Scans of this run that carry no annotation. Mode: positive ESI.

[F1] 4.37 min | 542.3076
Product m/z:
393.221,298.139,281.141,280.138,268.171,267.122,227.101,223.156,213.090,210.107,209.101,203.119,201.088,181.105,141.098,129.101,120.080,110.071
height:
30.42,12.56,20.28,100.00,13.83,20.28,16.26,18.16,13.51,12.56,20.48,19.75,13.94,22.18,21.64,58.50,63.57,73.73

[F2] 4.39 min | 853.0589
Product m/z:
768.888,588.309,536.162,485.233,466.129,465.129,432.145,431.140,408.108,402.245,357.177,339.165,305.099,292.077,258.091,256.129,238.118,104.051
height:
28.93,19.49,28.15,22.06,26.42,100.00,18.32,46.51,36.08,17.87,30.15,23.43,53.81,44.51,17.91,24.22,17.80,31.27

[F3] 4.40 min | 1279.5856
Product m/z:
1279.575,1011.495,1011.023,768.900,588.311,536.167,485.240,467.228,466.131,465.128,431.144,357.174,339.170,305.099,292.077,274.186,256.132,185.091
height:
100.00,38.39,34.38,49.00,44.98,48.15,33.81,47.86,45.87,66.20,47.29,34.10,47.86,47.58,33.81,30.95,40.42,50.71

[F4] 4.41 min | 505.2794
Product m/z:
381.190,313.226,304.168,258.155,248.160,242.187,240.134,227.105,226.117,199.105,156.083,155.081,136.075,130.050,129.102,127.083,120.079,110.071
height:
15.30,17.66,29.52,17.13,32.79,32.59,16.58,20.95,26.59,14.94,16.39,14.94,16.76,14.76,100.00,14.94,24.41,19.13

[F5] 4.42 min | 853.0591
Product m/z:
769.395,768.891,661.359,485.233,467.129,466.133,465.125,431.138,408.108,403.250,402.244,357.174,339.167,305.101,292.080,238.119,230.112,104.052
height:
22.19,23.30,21.22,33.69,24.41,20.67,100.00,23.72,32.03,24.00,20.95,21.22,19.84,59.62,45.63,33.69,30.22,33.98

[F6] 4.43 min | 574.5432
Product m/z:
568.282,517.776,517.269,508.267,496.299,425.224,396.246,334.172,332.159,293.161,245.129,226.152,217.130,201.122,144.064,129.102,120.079,116.070
height:
49.76,65.17,100.00,41.23,46.29,38.30,36.97,54.00,49.23,61.46,56.12,38.85,70.23,37.77,47.59,79.28,46.29,43.88

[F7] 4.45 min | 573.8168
Product m/z:
573.817,568.283,517.777,517.276,496.294,450.752,437.761,425.220,320.180,299.169,293.158,245.125,219.133,217.133,144.066,132.099,120.079,116.068
height:
100.00,19.85,31.88,40.62,23.17,10.65,11.58,16.14,15.50,13.16,18.42,11.66,17.86,23.73,13.31,15.03,16.44,10.16

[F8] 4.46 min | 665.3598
Product m/z:
636.339,624.035,623.034,622.026,564.243,540.002,312.152,269.159,260.194,241.138,240.145,187.107,174.055,136.073,129.099,129.067,120.078,110.071
height:
7.03,7.62,18.64,100.00,7.03,6.82,6.67,7.10,7.03,7.18,7.40,7.25,6.74,8.63,16.47,8.99,9.72,7.98

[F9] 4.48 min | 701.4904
Product m/z:
701.491,503.230,464.240,385.217,339.208,305.689,213.086,209.139,205.093,201.123,199.104,187.069,169.094,155.083,136.075,129.103,120.078,110.070
height:
100.00,1.97,2.06,1.92,2.54,1.95,1.92,2.08,2.23,2.26,1.95,2.39,2.30,2.03,2.81,2.41,4.18,4.18

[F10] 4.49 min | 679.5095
Product m/z:
679.509,661.503,524.923,511.259,454.322,407.177,401.180,322.247,312.159,257.125,227.097,226.202,225.118,155.120,141.102,129.099,129.065,120.080
height:
100.00,47.41,24.10,23.32,25.66,30.05,23.32,32.91,28.25,26.17,45.61,22.53,27.71,27.98,28.49,78.52,26.42,48.19

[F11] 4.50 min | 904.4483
Product m/z:
653.369,652.370,606.318,552.319,551.316,537.291,524.199,455.267,454.263,380.145,357.212,272.124,243.134,226.117,195.112,171.110,136.076,129.100
height:
12.73,22.34,16.11,58.35,100.00,11.99,15.01,22.52,47.80,19.14,33.15,15.20,12.18,13.55,13.18,17.03,22.89,18.86

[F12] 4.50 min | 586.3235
Product m/z:
536.320,430.197,339.201,312.200,304.163,261.159,243.181,233.162,227.103,226.119,199.109,187.070,186.092,181.103,155.082,129.100,120.080,110.071
height:
32.30,27.93,20.76,20.62,19.15,24.41,18.86,41.97,49.71,31.57,33.18,31.57,27.20,27.20,50.73,100.00,43.99,28.52

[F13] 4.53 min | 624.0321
Product m/z:
624.032,622.029,558.016,541.011,540.006,477.988,475.992,457.981,455.985,415.970,413.974,393.970,351.959,331.952,289.942
height:
2.60,100.00,3.50,1.70,10.04,4.68,2.47,1.19,2.53,2.55,2.04,2.75,1.55,2.14,1.05

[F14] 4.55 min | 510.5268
Product m/z:
447.262,253.163,251.148,245.080,237.132,236.023,213.085,211.148,209.141,209.088,192.113,173.054,159.091,147.076,130.105,129.099,120.079,110.070
height:
18.16,22.16,21.15,18.16,51.32,20.36,26.54,23.16,53.27,22.95,24.35,19.96,22.75,18.96,23.16,35.94,67.09,100.00

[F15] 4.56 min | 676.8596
Product m/z:
530.255,409.217,331.147,313.143,298.137,227.104,211.145,199.111,196.109,183.150,181.116,169.097,159.091,155.084,141.100,129.103,120.079,110.069
height:
27.22,29.10,27.22,25.12,59.62,26.29,27.22,30.52,24.88,45.31,32.62,55.18,34.74,27.00,52.59,100.00,36.16,48.36

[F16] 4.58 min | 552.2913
Product m/z:
464.291,391.728,363.236,269.160,237.131,233.163,223.153,213.162,209.140,197.124,185.096,183.155,173.060,155.083,140.106,129.103,120.080,110.070
height:
16.08,18.03,17.50,61.43,19.29,22.50,22.68,16.25,22.14,17.86,15.54,21.79,18.93,19.10,81.25,55.52,92.68,100.00

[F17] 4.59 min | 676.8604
Product m/z:
467.289,437.207,304.161,242.186,231.119,227.103,226.117,225.149,215.144,209.102,207.087,205.097,169.140,155.081,136.076,129.102,120.080,110.070
height:
28.76,30.25,34.50,28.00,31.49,32.01,37.50,26.76,29.49,29.00,25.76,25.49,33.25,58.74,45.51,100.00,42.26,40.99

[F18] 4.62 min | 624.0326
Product m/z:
624.032,622.029,558.016,541.006,540.005,477.988,475.993,455.987,415.971,413.975,393.969,351.960,331.954,289.942
height:
2.47,100.00,4.42,1.68,10.52,5.13,3.01,2.74,1.43,1.68,4.03,1.06,1.43,2.22

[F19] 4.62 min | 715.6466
Product m/z:
566.302,565.309,450.233,401.196,398.235,389.261,337.196,285.148,283.145,239.108,227.100,226.119,197.130,159.091,136.072,129.102,120.079,116.066
height:
20.59,33.08,20.00,29.71,20.40,30.10,21.00,20.00,20.20,32.86,20.79,34.64,36.23,24.95,22.18,100.00,84.18,19.60

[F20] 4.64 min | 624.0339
Product m/z:
624.032,622.029,558.015,541.008,540.005,477.988,475.992,457.980,455.986,415.973,413.976,393.969,351.959,331.953,289.942,125.990
height:
2.66,100.00,5.03,1.78,10.69,5.55,3.80,1.05,3.17,2.05,2.01,2.92,1.80,1.68,1.07,1.09

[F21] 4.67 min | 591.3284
Product m/z:
536.316,427.180,396.735,355.194,355.156,294.188,233.162,227.101,226.157,226.118,217.097,199.107,183.113,173.093,155.078,129.102,127.082,120.079
height:
44.31,26.27,24.05,24.50,24.05,26.95,40.31,24.50,30.74,33.18,24.28,29.17,29.39,31.18,36.30,100.00,26.95,65.92

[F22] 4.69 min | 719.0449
Product m/z:
517.234,498.763,498.277,469.310,467.303,419.192,341.140,339.202,311.205,301.114,245.124,227.103,226.118,213.086,212.103,199.108,155.079,129.102
height:
26.86,27.66,26.86,31.35,34.01,28.49,26.86,30.54,37.50,31.35,31.76,55.13,39.36,27.05,29.30,55.96,43.04,100.00

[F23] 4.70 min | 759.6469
Product m/z:
326.172,283.174,242.116,239.149,230.153,228.140,227.105,226.116,199.108,171.111,159.075,155.083,136.074,131.083,129.102,127.087,116.069,103.053
height:
23.01,25.34,20.35,19.57,18.15,18.47,65.23,25.51,45.70,33.96,20.35,27.86,32.23,18.63,100.00,20.19,20.97,18.47

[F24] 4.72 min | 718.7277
Product m/z:
545.245,430.197,384.224,355.184,339.204,326.175,298.170,258.164,242.192,227.111,225.126,213.093,199.109,197.129,183.151,173.132,129.104,120.083
height:
21.88,28.49,21.14,25.93,22.97,26.83,21.14,24.63,22.42,34.38,25.56,29.96,22.97,21.88,29.42,22.79,100.00,56.45

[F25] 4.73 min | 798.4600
Product m/z:
583.806,566.377,553.305,430.200,381.187,337.189,311.219,242.117,241.134,228.174,227.107,217.084,200.139,199.111,197.131,155.085,143.091,129.104
height:
13.90,11.28,17.33,19.68,12.37,11.10,14.81,15.43,10.92,11.01,34.84,11.91,13.45,40.16,12.72,17.15,13.00,100.00

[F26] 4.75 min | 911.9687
Product m/z:
747.392,607.339,552.332,551.331,454.276,325.160,323.182,227.109,226.122,186.093,171.114,169.138,169.100,155.081,147.080,136.077,129.105,120.080
height:
14.03,15.08,25.17,100.00,46.53,14.03,25.83,46.26,25.42,23.33,15.20,15.86,14.94,14.03,22.94,24.90,96.58,14.81

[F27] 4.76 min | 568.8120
Product m/z:
338.685,303.147,297.199,251.155,237.141,191.125,166.089,166.065,165.101,164.119,130.107,129.106,120.083,119.910,112.088,110.074,108.034,101.042
height:
14.98,14.98,18.12,23.29,16.82,15.53,22.74,16.27,19.23,15.71,14.98,34.20,100.00,16.08,17.57,56.40,15.34,17.19

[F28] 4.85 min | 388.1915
Product m/z:
295.208,293.224,268.140,264.107,257.137,235.116,207.123,206.230,194.861,164.942,162.104,154.134,136.953,121.016,120.079,110.069,103.054,91.106
height:
8.59,8.47,8.47,9.77,12.89,23.30,24.48,8.47,8.98,9.77,14.06,10.16,8.86,9.38,100.00,45.83,23.30,9.38

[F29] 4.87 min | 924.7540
Product m/z:
922.011,644.315,381.180,370.699,343.235,318.149,261.124,240.132,230.146,227.103,201.082,199.105,197.128,169.131,159.093,155.090,129.102,120.083
height:
42.55,20.51,20.69,21.67,22.83,19.53,22.63,19.92,37.13,47.19,19.73,31.71,22.83,26.12,19.15,19.73,100.00,20.12

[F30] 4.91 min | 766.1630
Product m/z:
624.763,529.271,498.277,382.194,355.197,339.201,298.138,242.120,230.146,227.102,217.138,201.092,199.105,186.090,185.097,183.149,129.102,120.081
height:
20.78,23.01,21.59,21.18,20.36,20.36,22.40,23.43,20.36,75.15,21.18,21.18,44.80,36.67,28.71,20.17,100.00,25.24

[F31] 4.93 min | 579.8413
Product m/z:
408.225,403.157,398.191,337.163,330.977,307.209,257.156,230.108,226.120,215.136,211.146,199.133,172.109,144.078,139.085,133.088,129.101,120.080
height:
54.59,56.45,45.41,51.51,48.46,47.24,63.82,57.67,47.85,49.68,45.41,49.68,59.52,47.24,100.00,75.44,69.92,88.96

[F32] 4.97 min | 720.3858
Product m/z:
417.259,339.195,318.142,276.173,256.159,248.158,229.093,227.103,226.118,224.108,223.160,201.125,199.106,197.134,136.074,129.102,127.085,120.081
height:
15.88,14.47,26.76,14.86,12.93,15.23,13.70,39.58,26.51,15.49,15.11,18.95,23.05,15.37,56.35,100.00,13.57,25.10

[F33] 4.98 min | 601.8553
Product m/z:
308.723,269.134,242.107,233.161,226.116,213.086,210.119,173.124,155.086,153.068,135.031,133.084,130.108,129.103,129.067,120.080,103.053,102.065
height:
31.88,47.17,42.36,38.43,54.15,44.12,50.63,32.32,62.01,32.32,34.06,48.46,53.71,100.00,33.62,47.17,31.45,34.06

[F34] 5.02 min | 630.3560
Product m/z:
630.359,621.345,496.292,494.273,350.213,334.181,320.187,245.129,217.133,173.089,165.061,155.080,144.066,136.073,132.100,129.100,120.079,110.071
height:
100.00,16.91,18.18,32.69,17.86,18.98,17.22,18.02,25.68,19.46,19.93,17.07,18.82,20.25,20.41,23.29,36.84,17.54

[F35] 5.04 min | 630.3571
Product m/z:
630.359,626.846,574.820,573.819,568.284,517.272,494.794,450.763,332.166,328.693,320.180,293.158,233.163,217.130,201.124,144.063,120.080,116.069
height:
100.00,22.83,14.26,17.82,15.70,23.61,19.82,14.81,15.93,14.59,17.59,21.83,14.59,16.04,14.37,14.37,18.93,16.48

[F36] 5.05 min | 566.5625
Product m/z:
369.250,359.211,359.158,303.213,260.088,258.107,243.188,240.096,212.101,199.070,187.110,183.077,171.113,157.096,143.118,129.102,114.054,110.073
height:
26.86,23.45,35.47,23.85,65.72,33.67,24.05,100.00,24.05,25.44,29.05,39.09,41.28,42.09,41.09,91.80,26.25,36.28

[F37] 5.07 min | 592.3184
Product m/z:
582.350,497.754,483.750,413.165,355.191,339.200,327.201,296.199,277.158,242.113,227.102,213.089,199.106,185.091,155.084,136.074,129.102,120.080
height:
19.46,17.70,18.66,17.86,30.30,18.18,19.62,18.66,22.64,26.95,26.15,18.18,68.41,17.38,23.77,20.90,100.00,22.17

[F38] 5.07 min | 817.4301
Product m/z:
817.425,703.383,622.370,529.265,363.202,242.148,230.117,229.116,213.086,201.122,187.148,187.108,185.088,167.082,156.103,129.102,127.085,110.069
height:
27.10,25.78,27.10,26.05,32.64,25.54,28.42,100.00,28.69,93.95,27.91,25.54,30.79,30.52,28.15,62.35,37.11,40.53

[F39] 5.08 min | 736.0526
Product m/z:
582.304,579.293,464.740,460.221,325.151,292.167,258.140,213.091,201.126,201.086,187.110,186.122,175.109,173.089,171.110,155.080,136.073,129.101
height:
30.98,32.45,27.12,30.27,33.18,35.60,26.64,26.88,31.71,61.28,28.08,34.13,34.38,75.05,50.83,40.43,44.80,100.00

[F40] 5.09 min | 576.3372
Product m/z:
576.339,445.245,427.232,399.238,333.164,332.159,330.181,314.149,246.131,245.182,245.127,218.136,217.133,207.112,201.122,173.127,120.081,110.069
height:
26.86,13.84,15.41,12.70,27.69,60.45,12.70,35.69,26.73,17.69,100.00,22.27,85.64,11.44,29.25,54.54,21.34,13.43

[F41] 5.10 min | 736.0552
Product m/z:
497.328,428.258,359.188,339.170,315.127,231.097,227.113,226.119,214.116,213.089,205.098,201.085,183.149,173.093,159.088,136.073,129.100,102.054
height:
20.09,20.09,20.32,23.13,20.79,20.79,30.83,26.64,23.13,26.17,20.56,56.05,25.93,35.52,39.72,32.71,100.00,31.79

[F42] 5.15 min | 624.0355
Product m/z:
624.040,622.032,558.019,541.012,540.008,477.992,475.996,455.991,415.974,413.979,393.972,351.961,331.955,289.944
height:
2.19,100.00,4.66,1.20,12.18,4.98,2.40,2.20,1.81,2.01,3.62,1.32,1.36,1.38

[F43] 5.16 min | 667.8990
Product m/z:
623.032,622.033,540.955,511.492,429.231,419.229,415.975,352.174,314.180,295.134,266.148,199.114,129.103,120.079,110.071,104.052,103.056,102.052
height:
22.81,100.00,6.84,6.33,8.31,6.62,6.77,6.48,7.14,6.33,6.62,7.14,23.62,7.80,6.11,7.95,9.12,7.87

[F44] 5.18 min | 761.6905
Product m/z:
565.147,362.207,357.178,355.161,339.165,240.097,231.122,230.113,199.106,173.091,169.133,166.086,141.102,129.102,120.078,110.069,102.055,101.070
height:
44.70,50.49,46.63,50.98,64.40,62.01,52.88,52.59,57.37,62.16,84.28,64.75,47.27,100.00,62.99,72.27,53.52,79.79

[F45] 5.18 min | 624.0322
Product m/z:
624.032,622.029,558.017,541.010,540.006,477.990,475.993,455.987,415.971,413.977,393.970,373.962,351.959,331.953,329.957,289.942
height:
2.25,100.00,4.88,1.70,13.33,5.30,2.89,2.73,2.00,1.96,2.93,1.21,1.81,2.11,1.02,1.11

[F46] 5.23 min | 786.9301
Product m/z:
641.267,618.330,325.194,297.199,245.137,230.119,227.108,226.123,223.112,217.142,215.143,212.108,172.119,166.090,155.084,136.078,129.105,120.083
height:
12.29,13.10,13.00,19.59,17.47,17.05,18.15,18.52,21.83,100.00,15.32,28.49,47.53,35.08,14.16,74.37,72.36,29.52

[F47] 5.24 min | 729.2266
Product m/z:
339.174,238.125,230.122,215.144,214.160,212.108,195.077,185.098,169.102,166.089,157.099,155.084,141.102,136.078,129.104,120.082,110.072,104.054
height:
41.41,31.79,26.64,32.98,32.30,30.76,27.66,37.28,39.18,35.74,26.64,36.43,32.13,49.66,100.00,50.20,74.90,37.79

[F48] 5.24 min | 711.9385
Product m/z:
661.421,373.199,300.124,261.164,260.112,244.097,214.159,201.127,200.143,187.147,169.137,149.077,136.078,129.104,120.083,110.073,104.054,102.057
height:
25.54,24.39,21.57,25.93,82.47,21.51,27.15,24.39,27.66,65.43,22.73,23.88,56.59,100.00,37.65,26.83,42.77,25.54

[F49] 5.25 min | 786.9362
Product m/z:
325.197,297.202,245.139,244.137,230.120,227.110,226.126,223.114,217.144,215.145,212.109,172.120,169.102,166.091,155.086,136.080,129.106,120.084
height:
14.26,17.80,18.58,13.57,17.00,17.58,19.57,20.06,100.00,13.13,25.98,44.97,14.26,33.37,12.83,62.55,81.54,26.90

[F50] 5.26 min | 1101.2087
Product m/z:
740.412,612.316,325.195,324.165,297.200,270.152,245.139,233.139,230.121,227.110,223.114,218.146,217.143,212.109,172.120,166.091,136.080,129.105
height:
10.44,5.81,9.53,7.20,9.16,5.91,24.06,7.93,7.87,6.34,8.95,12.12,100.00,10.25,20.36,9.28,8.40,24.29

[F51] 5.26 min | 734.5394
Product m/z:
325.196,297.201,245.140,230.120,227.110,226.126,223.114,218.147,217.143,215.145,212.109,200.144,193.102,172.120,166.090,136.079,129.106,120.084
height:
18.86,21.20,17.83,16.48,17.27,31.40,23.41,14.88,96.39,18.66,36.47,15.99,15.84,52.49,46.70,68.36,100.00,64.70

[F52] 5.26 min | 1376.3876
Product m/z:
1009.569,741.420,740.414,612.318,597.307,523.270,326.184,325.200,324.165,270.155,245.142,233.139,230.121,218.147,217.143,212.109,172.121,129.105
height:
16.14,12.98,31.47,13.32,15.00,15.20,14.05,20.24,12.92,17.42,41.02,16.61,12.92,26.44,100.00,16.54,19.10,31.67

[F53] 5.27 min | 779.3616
Product m/z:
725.951,401.179,373.199,300.126,260.114,239.159,215.143,201.130,200.144,187.149,186.128,183.117,157.102,149.078,136.079,129.106,120.083,104.054
height:
23.94,19.37,32.59,21.58,73.34,24.96,26.95,21.74,20.35,39.89,23.51,25.49,23.94,24.80,43.80,100.00,33.18,20.45

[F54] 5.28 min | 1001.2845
Product m/z:
740.417,618.338,612.318,325.197,324.166,297.202,245.140,230.121,227.110,223.115,218.147,217.144,212.109,172.121,166.091,155.087,136.080,129.106
height:
7.22,6.02,6.69,8.84,6.77,8.17,18.40,8.42,6.12,7.18,10.17,100.00,12.16,30.66,6.93,6.53,15.54,35.89

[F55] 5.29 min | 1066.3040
Product m/z:
536.184,485.249,466.147,465.145,431.159,408.119,305.105,292.090,260.114,256.135,228.142,197.134,185.095,169.139,169.103,157.103,129.106,110.077
height:
42.41,25.68,34.47,100.00,27.25,38.45,45.00,41.89,27.59,37.60,30.69,28.78,54.30,23.45,22.75,22.24,39.31,27.76

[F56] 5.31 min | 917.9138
Product m/z:
618.329,612.310,325.192,297.198,270.149,245.136,230.118,227.107,226.122,223.111,218.143,217.141,212.106,172.118,169.100,166.089,136.078,129.104
height:
10.90,8.72,12.46,15.71,9.92,21.96,14.27,15.69,15.64,11.57,13.01,100.00,22.07,37.82,11.24,12.44,34.11,55.52

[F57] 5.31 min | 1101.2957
Product m/z:
740.408,612.308,329.186,325.194,324.161,297.198,245.137,230.118,227.108,223.112,218.142,217.141,212.106,172.118,169.100,136.077,129.104,104.054
height:
10.50,12.03,10.21,9.06,8.24,11.58,24.28,14.20,13.99,11.15,13.23,100.00,13.46,28.52,8.81,16.19,29.71,8.69

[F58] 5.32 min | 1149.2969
Product m/z:
841.255,766.215,485.243,467.232,357.183,339.170,329.155,270.149,256.135,238.125,237.132,230.117,216.101,136.078,129.104,120.082,110.073,101.073
height:
21.78,38.06,54.54,26.56,36.35,42.77,35.45,33.91,24.60,23.57,38.26,26.07,33.86,58.01,100.00,35.30,26.27,31.03

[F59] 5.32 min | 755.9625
Product m/z:
622.036,355.169,339.169,309.159,307.108,229.133,226.123,217.141,212.104,207.121,197.131,177.111,166.090,136.078,133.089,129.105,120.084,110.073
height:
47.27,29.71,29.71,33.42,29.44,30.44,38.87,41.09,37.38,32.67,48.75,43.55,35.16,52.73,42.09,100.00,83.64,67.82

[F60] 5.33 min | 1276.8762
Product m/z:
766.208,668.188,593.154,537.148,485.240,467.229,462.116,357.179,339.170,329.152,308.095,256.130,230.115,216.100,185.095,136.075,129.104,104.054
height:
100.00,38.04,38.18,38.99,85.01,39.62,46.02,44.48,45.14,56.59,38.33,46.58,37.79,44.04,37.60,64.99,83.54,55.57

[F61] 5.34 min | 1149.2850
Product m/z:
841.240,766.208,593.157,485.239,374.208,339.171,329.153,270.145,256.132,238.124,237.129,230.115,216.099,185.093,169.097,136.076,129.103,110.071
height:
41.43,61.57,38.48,83.40,37.52,56.64,52.44,42.53,46.97,37.33,48.49,52.34,56.25,38.57,39.48,90.19,100.00,40.67

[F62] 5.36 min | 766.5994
Product m/z:
276.174,270.148,237.136,235.122,226.121,216.101,209.143,209.094,185.095,173.094,169.100,166.088,141.105,136.078,129.104,120.082,119.051,110.073
height:
10.38,9.99,14.04,10.69,14.07,16.03,10.66,9.61,10.87,10.98,10.66,48.71,11.43,96.44,65.82,100.00,10.74,35.47

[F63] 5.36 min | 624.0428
Product m/z:
624.044,622.040,558.025,541.018,540.014,477.997,476.001,455.994,415.979,413.983,395.972,393.977,351.963,331.958
height:
2.35,100.00,4.02,1.59,11.49,4.72,3.18,2.72,2.11,2.15,1.10,3.47,1.87,2.00

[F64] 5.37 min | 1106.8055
Product m/z:
1021.536,329.154,325.192,297.193,245.136,243.139,240.102,226.123,217.141,212.106,200.140,190.056,172.116,155.082,136.079,129.103,120.083,102.057
height:
19.36,21.25,40.04,27.81,27.95,22.41,24.60,21.69,71.04,39.45,24.45,35.96,26.49,21.40,34.20,100.00,24.60,20.23

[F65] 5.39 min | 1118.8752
Product m/z:
536.168,485.240,466.135,465.133,431.145,408.109,339.171,329.152,305.100,292.079,258.091,256.131,238.121,216.099,212.103,136.076,129.103,104.053
height:
32.71,31.15,25.12,100.00,33.62,19.42,26.66,20.24,39.09,40.11,20.73,18.66,26.17,19.42,18.59,22.33,39.33,20.58

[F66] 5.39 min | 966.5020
Product m/z:
966.503,542.234,407.265,231.118,230.115,227.104,217.138,200.141,174.056,169.098,166.088,141.102,136.077,129.102,120.083,110.070,105.064,104.053
height:
100.00,52.10,33.18,54.79,57.76,31.45,56.74,32.18,39.55,36.35,49.63,31.69,80.08,50.88,50.88,48.41,31.93,34.64

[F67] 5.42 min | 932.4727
Product m/z:
536.166,485.235,465.128,431.141,408.104,329.149,305.099,292.078,238.119,230.114,217.136,166.086,157.097,136.075,129.102,120.080,110.071,104.052
height:
26.27,27.76,55.86,29.93,32.06,23.50,41.16,43.58,31.03,27.34,25.51,33.86,26.34,100.00,61.57,56.20,25.20,34.38

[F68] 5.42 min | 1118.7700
Product m/z:
536.164,485.235,467.221,466.131,465.128,432.144,431.141,408.106,357.177,339.166,305.098,292.078,256.129,235.056,185.092,136.075,129.102,104.052
height:
45.09,27.17,14.76,25.00,100.00,16.42,32.42,24.07,15.05,19.53,51.90,28.88,19.91,17.08,17.08,22.81,33.64,26.90

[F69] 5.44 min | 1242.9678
Product m/z:
537.166,536.166,485.237,467.128,466.129,465.128,431.141,408.107,357.177,339.167,305.098,292.077,256.129,238.118,230.114,185.091,129.102,104.052
height:
12.59,43.51,23.25,17.21,20.53,100.00,34.42,32.57,25.07,17.19,35.23,31.23,16.86,15.09,12.29,15.33,20.58,25.95

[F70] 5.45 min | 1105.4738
Product m/z:
740.393,618.812,612.296,541.261,325.183,324.155,297.191,287.142,230.113,227.104,226.120,223.107,217.136,215.137,212.102,169.096,166.087,129.102
height:
32.28,32.89,40.60,34.84,44.58,51.17,48.14,69.34,54.44,34.74,39.18,34.57,64.99,35.55,68.80,38.04,33.59,100.00

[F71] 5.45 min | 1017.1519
Product m/z:
536.165,485.236,467.225,467.126,465.129,408.106,339.169,305.097,292.078,270.143,238.117,237.132,217.134,136.075,129.102,120.079,110.072,104.052
height:
31.88,36.69,24.73,26.42,100.00,35.11,23.74,46.53,36.89,36.52,26.32,27.00,28.47,47.78,63.38,28.05,24.68,46.48

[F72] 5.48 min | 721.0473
Product m/z:
634.333,287.139,258.112,251.100,242.147,212.099,197.126,171.112,169.132,166.086,159.088,152.139,136.075,130.104,130.063,129.102,120.079,110.070
height:
17.07,20.06,15.20,18.10,19.86,15.72,19.86,21.41,15.72,17.48,57.71,17.48,100.00,20.68,18.71,68.46,89.45,34.03

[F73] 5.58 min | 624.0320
Product m/z:
624.031,622.029,558.016,541.006,540.005,477.989,475.992,455.988,415.971,413.974,393.969,351.958,331.953,289.941
height:
2.58,100.00,4.06,1.95,11.96,3.91,3.16,3.17,2.31,2.07,2.21,1.74,1.76,1.10

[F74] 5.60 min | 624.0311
Product m/z:
624.032,622.029,558.014,541.006,540.005,477.988,475.992,457.985,455.985,415.973,413.974,393.969,351.959,331.953,289.941,245.938
height:
3.08,100.00,4.59,1.65,15.66,5.84,3.78,1.26,3.26,2.43,2.60,3.17,1.60,1.90,1.37,1.09

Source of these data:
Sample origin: Homo sapiens
Instrument: maXis
Preparation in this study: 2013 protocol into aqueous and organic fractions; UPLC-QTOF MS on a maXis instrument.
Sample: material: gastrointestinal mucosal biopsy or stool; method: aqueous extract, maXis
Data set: Human dataset
Tags: Human, Gastrointestinal tract
